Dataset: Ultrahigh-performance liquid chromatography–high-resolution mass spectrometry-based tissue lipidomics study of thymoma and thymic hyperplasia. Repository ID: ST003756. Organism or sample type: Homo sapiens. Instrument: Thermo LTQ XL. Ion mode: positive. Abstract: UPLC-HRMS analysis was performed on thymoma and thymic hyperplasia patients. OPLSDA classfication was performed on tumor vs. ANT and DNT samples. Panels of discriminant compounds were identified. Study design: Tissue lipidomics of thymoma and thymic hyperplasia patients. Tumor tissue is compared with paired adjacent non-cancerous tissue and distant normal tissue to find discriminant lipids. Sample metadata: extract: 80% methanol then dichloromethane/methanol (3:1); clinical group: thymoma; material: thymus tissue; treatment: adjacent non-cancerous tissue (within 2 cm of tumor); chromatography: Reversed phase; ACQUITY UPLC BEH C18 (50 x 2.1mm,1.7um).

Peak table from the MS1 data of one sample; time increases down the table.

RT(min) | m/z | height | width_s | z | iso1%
10.71 | 196.833 | 6.9e3 | 13 | - | -
10.71 | 754.571 | 6.5e3 | 15 | - | -
10.73 | 198.711 | 4.5e3 | 26 | - | -
10.75 | 584.523 | 1.1e4 | 18 | - | -
10.75 | 596.640 | 5.5e3 | 9 | - | -
10.75 | 596.549 | 5.5e3 | 13 | 1 | 42
10.75 | 198.717 | 4.9e3 | 50 | - | -
10.75 | 502.291 | 4.2e3 | 15 | - | -
10.75 | 735.569 | 3.9e3 | 20 | - | -
10.75 | 596.530 | 3.6e3 | 14 | - | -
10.76 | 796.619 | 6.1e4 | 16 | - | -
10.76 | 772.619 | 4.7e4 | 18 | - | -
10.76 | 784.582 | 2.8e4 | 17 | 1 | 40
10.76 | 688.585 | 2.7e4 | 15 | 1 | 39
10.76 | 596.568 | 9.3e3 | 6 | - | -
10.76 | 130.122 | 4.7e3 | 18 | - | -
10.78 | 612.553 | 1.6e4 | 17 | - | -
10.78 | 774.623 | 6.0e3 | 14 | 1 | 29
10.78 | 597.620 | 5.6e3 | 16 | - | -
10.78 | 596.647 | 3.9e3 | 18 | - | -
10.80 | 660.554 | 3.2e4 | 14 | 1 | 37
10.80 | 596.574 | 1.1e4 | 14 | - | -
10.80 | 585.525 | 3.9e3 | 21 | - | -
10.80 | 597.626 | 3.7e3 | 17 | - | -
10.84 | 613.557 | 6.9e3 | 17 | - | -
10.87 | 103.111 | 2.9e4 | 355 | - | -
10.87 | 686.569 | 8.1e3 | 17 | 1 | 69
10.87 | 794.565 | 7.5e3 | 17 | 1 | 48
10.89 | 714.600 | 8.7e3 | 15 | 1 | 51
10.89 | 198.709 | 4.0e3 | 15 | - | -
10.89 | 174.127 | 3.4e3 | 6 | - | -
10.91 | 771.570 | 1.3e4 | 17 | - | -
10.93 | 196.829 | 7.0e3 | 11 | - | -
10.94 | 848.648 | 3.7e3 | 21 | 1 | 65
10.96 | 770.567 | 3.9e4 | 15 | - | -
10.98 | 800.613 | 1.0e4 | 20 | - | -
11.00 | 177.033 | 6.4e4 | 105 | - | -
11.02 | 117.138 | 6.9e4 | 15 | - | -
11.03 | 752.555 | 8.8e3 | 14 | 1 | 35
11.03 | 801.616 | 5.9e3 | 14 | - | -
